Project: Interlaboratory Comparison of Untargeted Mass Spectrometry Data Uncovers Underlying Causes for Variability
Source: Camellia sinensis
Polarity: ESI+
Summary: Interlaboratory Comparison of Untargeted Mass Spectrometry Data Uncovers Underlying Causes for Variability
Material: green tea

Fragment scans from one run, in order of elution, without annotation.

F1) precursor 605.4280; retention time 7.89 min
313.2717(17.85)
317.2471(43.34)
407.3307(18.73)
425.3426(50.13)
443.3528(100.00)
444.3523(39.05)

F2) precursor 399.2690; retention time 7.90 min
57.0703(4.88)
83.0856(14.97)
98.9853(3.10)
101.0968(23.16)
143.0108(10.32)
199.0741(100.00)
200.0762(9.94)
243.1030(4.33)
299.1624(53.66)
300.1608(6.57)
357.1487(10.06)
358.1488(3.62)

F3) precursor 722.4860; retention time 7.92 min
184.0743(100.00)
185.0773(7.18)

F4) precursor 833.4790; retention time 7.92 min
184.0735(100.00)

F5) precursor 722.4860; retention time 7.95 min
184.0739(100.00)
185.0793(5.20)
559.4690(3.69)

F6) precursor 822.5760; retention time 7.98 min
184.0739(100.00)
185.0780(6.23)
227.1235(5.76)
245.1374(14.25)
313.2752(13.67)
483.3657(20.56)
511.3384(7.35)
650.4408(8.62)
680.4433(7.87)
768.5196(4.78)
786.5303(6.60)
804.5359(77.46)
805.5417(34.34)
806.5435(10.48)

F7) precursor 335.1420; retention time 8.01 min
81.0722(12.35)
91.0570(8.66)
109.1018(8.66)
121.0990(9.60)
135.1190(7.94)
137.0566(7.74)
137.0958(8.29)
149.1264(9.21)
234.8685(34.88)
236.8646(7.31)
252.8810(100.00)
254.8784(54.79)
256.8814(8.02)
312.2855(8.54)

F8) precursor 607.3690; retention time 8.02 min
145.0482(9.18)
271.2055(35.21)
289.2177(15.52)
409.3441(33.51)
409.3633(10.27)
410.3487(8.52)
427.3564(74.45)
428.3621(24.69)
445.3668(100.00)
446.3656(26.64)
446.3832(12.47)
469.3518(28.30)
571.3990(9.27)
589.4066(8.78)

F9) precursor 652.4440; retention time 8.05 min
184.0742(100.00)
185.0770(5.82)

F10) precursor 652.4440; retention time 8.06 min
184.0739(100.00)
185.0770(6.79)

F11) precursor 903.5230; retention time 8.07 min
626.4455(100.00)

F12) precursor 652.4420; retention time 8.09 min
184.0738(100.00)
185.0785(4.64)
239.2377(6.34)
313.2751(22.02)
331.2852(8.76)
539.2896(4.06)

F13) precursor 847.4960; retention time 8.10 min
184.0739(100.00)

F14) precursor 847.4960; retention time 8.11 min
184.0741(100.00)

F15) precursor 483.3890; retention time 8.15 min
81.0709(5.54)
83.0860(7.32)
85.1017(5.92)
95.0859(9.03)
97.1016(19.41)
109.1024(6.04)
125.0965(45.56)
153.0924(6.04)
171.1026(100.00)
172.1038(11.25)
227.1284(32.29)
228.1310(5.64)
239.2368(17.24)
313.2747(15.76)

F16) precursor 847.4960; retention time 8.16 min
184.0754(100.00)
313.2729(33.34)
587.4689(52.98)
588.4686(32.10)
589.4702(42.24)

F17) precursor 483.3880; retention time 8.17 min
71.0883(13.79)
95.0853(10.22)
97.1009(19.27)
109.1044(15.10)
125.0973(46.84)
171.1025(86.27)
172.1053(12.53)
227.1259(40.86)
239.2347(15.75)
311.2566(13.14)
313.2724(100.00)
314.2756(11.66)
441.3020(22.96)
442.3018(13.16)

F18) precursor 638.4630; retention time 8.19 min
184.0738(100.00)
185.0767(6.13)

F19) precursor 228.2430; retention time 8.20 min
55.0540(27.70)
74.0613(48.69)
81.0671(53.44)
88.0752(38.15)
97.1018(77.20)
103.0190(32.47)
109.1002(82.67)
109.1119(45.18)
125.0944(80.76)
148.9101(29.56)
159.1164(27.70)
171.1006(100.00)
174.1326(29.46)
212.2307(27.70)

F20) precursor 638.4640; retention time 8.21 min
184.0740(100.00)
185.0772(5.64)

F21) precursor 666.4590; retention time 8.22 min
184.0741(100.00)
185.0774(6.43)

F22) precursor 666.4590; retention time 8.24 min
184.0744(100.00)
184.1144(4.63)
185.0772(5.74)

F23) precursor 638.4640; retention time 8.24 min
184.0742(100.00)
185.0785(5.56)

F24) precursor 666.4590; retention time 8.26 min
184.0744(100.00)
184.1143(4.57)
185.0771(5.79)

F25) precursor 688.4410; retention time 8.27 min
86.0968(5.91)
184.0737(49.24)
505.3495(21.32)
506.3610(9.02)
507.3506(3.81)
629.3404(100.00)
630.3445(37.46)
631.3486(7.39)

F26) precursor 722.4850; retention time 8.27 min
184.0741(100.00)
185.0775(6.31)

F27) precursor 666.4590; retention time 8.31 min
184.0741(100.00)
185.0770(6.17)

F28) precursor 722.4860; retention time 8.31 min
89.0595(3.27)
133.0876(10.06)
177.1137(3.95)
184.0743(100.00)
185.0748(6.78)
291.2294(4.52)
445.3664(9.32)
705.4732(12.62)
706.4777(5.13)

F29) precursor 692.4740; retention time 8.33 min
184.0740(100.00)
185.0785(6.30)

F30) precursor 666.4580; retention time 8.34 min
184.0742(100.00)
185.0769(6.24)
629.3989(3.60)

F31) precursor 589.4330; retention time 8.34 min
269.1929(3.09)
291.2299(3.80)
301.2512(13.23)
313.2817(3.81)
409.3484(12.13)
410.3524(3.25)
421.2213(10.05)
427.3549(37.40)
428.3621(8.93)
449.2534(100.00)
450.2569(30.52)
451.2610(5.52)
571.4008(4.03)
573.4119(4.10)

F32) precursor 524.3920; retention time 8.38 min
86.0983(3.80)
104.1073(80.16)
105.1105(3.41)
184.0744(100.00)
185.0773(3.93)
195.1000(4.07)
482.3374(3.26)
506.3603(29.97)
507.3638(14.74)

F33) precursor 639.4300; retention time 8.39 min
177.1124(37.52)
184.0740(100.00)
291.1933(31.34)
313.2800(52.51)
540.3713(70.72)
620.4597(76.52)
621.4573(41.68)
623.4358(31.45)
623.5021(92.17)
624.5139(39.60)
625.4504(49.92)

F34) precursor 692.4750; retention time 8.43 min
184.0738(100.00)
185.0774(6.17)

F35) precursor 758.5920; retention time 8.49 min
184.0743(100.00)
185.0772(7.89)

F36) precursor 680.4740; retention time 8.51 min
184.0740(100.00)
185.0771(7.82)

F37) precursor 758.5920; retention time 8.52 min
184.0738(100.00)
185.0766(5.66)

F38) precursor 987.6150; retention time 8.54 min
986.5687(7.79)
987.5840(100.00)

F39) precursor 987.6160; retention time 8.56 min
986.5686(11.06)
987.4982(2.24)
987.5823(100.00)
987.6844(0.96)

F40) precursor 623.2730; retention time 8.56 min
133.0881(9.84)
313.2751(15.75)
545.2195(15.40)
546.2174(9.99)
563.2213(22.00)
573.2145(9.90)
587.4679(9.84)
591.2350(9.25)
597.3445(9.29)
605.2387(100.00)
605.4576(8.44)
605.4841(9.55)
606.2405(43.09)
607.2296(10.29)

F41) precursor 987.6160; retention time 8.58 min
184.0827(100.00)

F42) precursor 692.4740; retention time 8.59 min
184.0738(100.00)
185.0775(6.22)
421.3469(6.92)
481.3661(10.71)
482.3725(3.12)
499.3781(8.83)

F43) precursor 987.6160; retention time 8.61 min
547.4073(100.00)

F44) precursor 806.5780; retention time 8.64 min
184.0742(100.00)
185.0779(6.27)
650.4386(7.97)
651.4418(4.73)
690.4666(11.80)
691.4758(6.13)
752.5214(3.71)
770.5336(12.97)
771.5313(6.02)
787.5269(6.68)
788.5405(33.52)
789.5475(15.69)
790.5515(4.91)
792.5117(4.20)

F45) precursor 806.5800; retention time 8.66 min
184.0741(100.00)
185.0764(8.14)
650.4339(6.15)
651.4429(4.98)
690.4686(8.90)
691.4720(3.01)
752.5206(3.26)
770.5316(11.96)
771.5329(6.45)
787.5264(6.96)
788.5386(29.46)
789.5466(13.48)
790.5443(5.23)

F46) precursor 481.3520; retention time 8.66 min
109.1023(9.58)
125.0987(9.60)
171.1013(24.27)
189.1630(9.23)
217.1560(15.98)
297.2184(12.11)
313.2726(18.62)
319.0393(7.44)
421.3465(75.07)
422.3517(24.04)
441.2979(100.00)
442.2987(31.05)
443.3047(11.22)
463.3435(11.69)

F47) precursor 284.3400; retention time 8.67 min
81.0720(12.13)
133.1010(9.12)
135.1162(13.90)
145.1072(14.50)
147.1188(12.91)
159.0819(9.53)
173.0966(100.00)
174.1005(17.33)
211.1118(13.94)
225.1282(10.97)
239.1817(16.00)
240.2294(9.86)
242.2470(20.81)
267.1764(33.27)

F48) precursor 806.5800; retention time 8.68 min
184.0738(100.00)
185.0761(8.50)
650.4395(5.09)
651.4433(3.10)
690.4711(9.34)
691.4752(4.24)
770.5327(11.06)
771.5363(4.63)
787.5237(4.38)
788.5417(29.17)
789.5495(14.87)
790.5563(3.50)
792.5134(3.28)

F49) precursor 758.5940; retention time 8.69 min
184.0744(100.00)
185.0766(5.71)

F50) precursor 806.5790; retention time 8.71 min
184.0736(100.00)
185.0765(6.49)
650.4363(5.06)
690.4717(8.92)
691.4700(3.68)
730.5007(5.64)
770.5324(12.44)
771.5336(4.96)
787.5148(3.08)
788.5388(26.40)
789.5406(13.18)
792.5135(4.14)

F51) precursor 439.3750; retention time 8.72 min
135.1158(9.27)
137.1338(18.18)
149.1323(8.83)
175.1491(11.46)
189.1642(13.84)
191.1787(7.83)
203.1792(13.67)
217.1576(7.83)
219.1753(17.60)
315.2331(10.44)
403.3363(19.38)
421.3466(100.00)
422.3524(31.54)
423.3285(12.81)

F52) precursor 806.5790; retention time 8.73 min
184.0742(100.00)
185.0749(5.83)
579.3837(3.87)
650.4357(3.45)
690.4681(9.13)
691.4716(4.15)
730.4983(9.25)
731.5037(4.11)
770.5318(11.69)
771.5350(5.75)
788.5390(30.72)
789.5458(13.79)
790.5493(5.42)

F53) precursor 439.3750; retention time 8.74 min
135.1167(12.91)
137.1330(15.79)
149.1332(8.28)
175.1483(8.73)
189.1649(12.88)
191.1795(12.49)
203.1785(18.04)
217.1587(7.27)
219.1737(11.25)
403.3346(14.34)
411.3606(7.33)
421.3460(100.00)
422.3487(32.23)
423.3530(6.51)

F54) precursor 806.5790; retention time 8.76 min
184.0739(100.00)
185.0770(5.90)
579.3859(4.69)
580.3878(6.57)
690.4696(13.48)
691.4711(5.62)
730.4997(6.93)
770.5308(11.03)
771.5314(3.81)
772.5432(3.49)
788.5422(26.55)
789.5452(14.55)
790.5497(9.61)
792.5197(3.99)

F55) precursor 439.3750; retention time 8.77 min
95.0865(7.84)
135.1171(10.51)
137.1335(21.44)
149.1341(7.63)
189.1651(13.85)
203.1790(13.16)
219.1761(10.98)
231.1721(7.41)
315.2323(8.00)
403.3356(20.08)
404.3389(7.28)
411.3585(8.03)
421.3456(100.00)
422.3487(39.98)

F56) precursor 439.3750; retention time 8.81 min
135.1164(9.35)
137.1338(20.01)
149.1331(9.52)
175.1463(9.07)
189.1638(11.98)
203.1811(17.54)
219.1770(13.77)
231.1732(7.08)
287.2344(8.80)
315.2299(7.09)
403.3341(16.77)
411.3628(7.81)
421.3465(100.00)
422.3513(36.09)

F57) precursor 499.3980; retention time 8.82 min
175.1484(10.24)
189.1645(13.16)
203.1795(15.93)
219.1758(12.12)
221.1898(12.43)
231.1743(18.93)
403.3362(11.57)
421.3471(67.47)
422.3524(29.05)
439.3575(28.88)
440.3604(9.96)
481.3689(100.00)
482.3699(35.69)
483.3760(10.35)

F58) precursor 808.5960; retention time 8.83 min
184.0742(100.00)
185.0769(5.49)
650.4372(3.82)
690.4707(24.07)
691.4727(10.55)
772.5467(14.20)
773.5519(9.55)
790.5594(30.87)
791.5605(17.02)
792.5696(5.19)
794.5298(3.01)

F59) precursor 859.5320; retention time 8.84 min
184.0724(100.00)

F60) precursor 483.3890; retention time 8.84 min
85.1014(12.20)
95.0861(9.47)
97.1014(20.98)
109.1031(7.11)
125.0969(43.07)
133.1033(13.89)
171.1026(100.00)
172.1041(10.10)
227.1275(35.82)
228.1323(6.74)
239.2360(20.73)
313.2766(7.03)
441.2977(20.00)
442.3014(9.76)

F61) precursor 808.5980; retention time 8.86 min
184.0740(100.00)
185.0774(6.05)
650.4375(9.46)
651.4410(4.41)
690.4695(24.51)
691.4720(10.25)
754.5349(3.91)
772.5483(16.16)
773.5495(7.93)
790.5579(34.57)
791.5592(17.79)
794.5322(4.43)

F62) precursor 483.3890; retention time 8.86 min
81.0710(9.04)
83.0857(7.77)
95.0855(9.39)
97.1014(20.71)
109.1017(10.95)
125.0966(46.66)
133.1016(12.42)
171.1024(100.00)
172.1044(6.48)
227.1284(39.09)
239.2357(16.88)
422.3471(8.21)
441.2961(13.98)
442.3005(11.17)

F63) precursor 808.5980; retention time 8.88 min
184.0739(100.00)
185.0772(5.88)
650.4390(18.66)
651.4398(7.53)
690.4699(19.57)
691.4732(8.30)
754.5377(3.83)
772.5471(19.05)
773.5509(8.46)
790.5574(39.42)
791.5608(16.62)
792.5646(4.80)
794.5297(5.58)

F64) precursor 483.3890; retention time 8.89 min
83.0863(7.88)
85.0997(8.35)
95.0871(10.04)
97.1012(14.04)
107.0870(6.01)
125.0971(40.27)
171.1021(100.00)
172.1069(12.46)
227.1278(32.76)
239.2359(13.27)
405.3165(6.77)
422.3517(7.34)
441.2958(13.71)
442.3018(20.61)

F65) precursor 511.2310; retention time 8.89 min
155.0114(9.35)
265.2524(5.48)
339.2892(100.00)
340.2929(22.45)
475.2812(10.28)
476.2804(3.70)

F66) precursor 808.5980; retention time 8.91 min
184.0742(100.00)
185.0778(6.17)
650.4388(24.77)
651.4415(9.34)
690.4707(15.69)
691.4728(6.54)
754.5397(4.16)
772.5482(18.09)
773.5505(8.60)
790.5581(37.74)
791.5615(18.61)
792.5599(5.32)
794.5319(6.26)

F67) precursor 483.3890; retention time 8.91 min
71.0863(7.17)
85.1013(7.69)
95.0864(7.00)
97.1023(18.91)
109.1000(8.31)
125.0981(43.83)
126.0999(6.25)
153.0899(6.13)
171.1029(100.00)
219.1741(7.82)
227.1284(26.12)
239.2383(17.04)
441.2989(17.83)
442.3022(15.28)

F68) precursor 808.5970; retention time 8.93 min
184.0743(100.00)
185.0777(6.03)
650.4391(27.97)
651.4413(10.77)
690.4713(8.26)
691.4744(4.74)
754.5389(4.93)
772.5486(13.75)
773.5529(7.52)
790.5586(35.89)
791.5638(16.24)
792.5546(3.33)
794.5347(8.86)

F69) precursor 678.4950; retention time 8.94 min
184.0741(100.00)
185.0777(5.49)

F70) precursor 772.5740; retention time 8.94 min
184.0744(100.00)
185.0761(5.49)
754.5362(99.07)
755.5401(51.17)
756.5450(13.28)

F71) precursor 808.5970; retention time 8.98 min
184.0741(100.00)
185.0775(6.58)
650.4392(37.23)
651.4422(14.40)
652.4420(3.75)
690.4698(4.12)
754.5343(3.73)
772.5479(11.57)
773.5518(5.38)
790.5589(33.17)
791.5632(14.86)
792.5355(6.06)
794.5341(10.76)

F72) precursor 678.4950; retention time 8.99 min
184.0741(100.00)
185.0760(7.07)

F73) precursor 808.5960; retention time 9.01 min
184.0742(100.00)
185.0775(6.33)
231.1243(4.04)
313.2732(4.97)
469.3488(4.62)
650.4390(31.64)
651.4412(12.83)
772.5301(4.69)
772.5561(9.07)
773.5450(4.04)
790.5582(27.12)
791.5610(14.73)
792.5605(5.05)
794.5349(21.93)

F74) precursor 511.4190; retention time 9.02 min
125.0968(3.15)
155.0111(10.24)
171.1018(8.17)
227.1261(3.07)
265.2523(5.67)
339.2896(100.00)
340.2935(24.71)
341.2947(3.58)
475.2794(10.00)
476.2893(3.24)

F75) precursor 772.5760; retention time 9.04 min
184.0744(100.00)
185.0775(6.46)
754.5388(97.17)
755.5428(49.29)
756.5438(13.59)

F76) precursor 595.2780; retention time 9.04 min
133.0831(61.15)
233.1157(54.95)
265.1374(56.73)
265.1671(54.06)
311.2908(67.30)
327.2096(56.77)
424.3507(58.17)
425.2874(100.00)
465.2726(53.56)
519.2553(65.94)
535.2292(72.64)
536.2405(84.29)
577.4197(62.38)
579.4857(90.79)

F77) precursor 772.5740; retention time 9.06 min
184.0739(94.29)
185.0781(6.26)
754.5372(100.00)
755.5400(49.78)
756.5414(12.39)

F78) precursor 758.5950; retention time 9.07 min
184.0739(100.00)
185.0783(5.99)

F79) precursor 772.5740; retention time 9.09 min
184.0738(89.40)
185.0766(5.70)
754.5379(100.00)
755.5422(48.46)
756.5411(13.94)

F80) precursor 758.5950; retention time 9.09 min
184.0743(100.00)
185.0784(5.64)

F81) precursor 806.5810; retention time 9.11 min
184.0738(100.00)
185.0768(6.01)
770.5371(3.07)
788.5419(7.80)
789.5461(4.20)
790.5510(6.49)

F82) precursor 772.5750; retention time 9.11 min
184.0739(84.62)
185.0765(4.46)
754.5367(100.00)
755.5411(43.75)
756.5417(11.98)

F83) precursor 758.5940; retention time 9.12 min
184.0739(100.00)
185.0773(6.38)

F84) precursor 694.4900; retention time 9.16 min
184.0740(100.00)
185.0771(5.72)

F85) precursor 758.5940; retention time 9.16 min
184.0741(100.00)
185.0759(4.51)

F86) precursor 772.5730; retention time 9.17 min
184.0737(90.38)
185.0779(7.03)
754.5353(100.00)
755.5391(51.03)
756.5402(14.28)

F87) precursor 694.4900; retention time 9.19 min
184.0738(100.00)
185.0773(5.68)

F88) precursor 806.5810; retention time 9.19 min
184.0739(100.00)
185.0765(5.89)
690.4658(3.76)
790.5588(6.30)

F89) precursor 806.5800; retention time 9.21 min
184.0741(100.00)
185.0772(6.57)
788.5388(3.69)
790.5555(8.05)
791.5654(3.25)

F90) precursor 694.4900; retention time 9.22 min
184.0743(100.00)
185.0783(6.86)
262.2549(4.19)
500.4856(3.88)
518.4945(6.09)
680.5447(8.55)

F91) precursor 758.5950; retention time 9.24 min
184.0742(100.00)
185.0768(5.82)
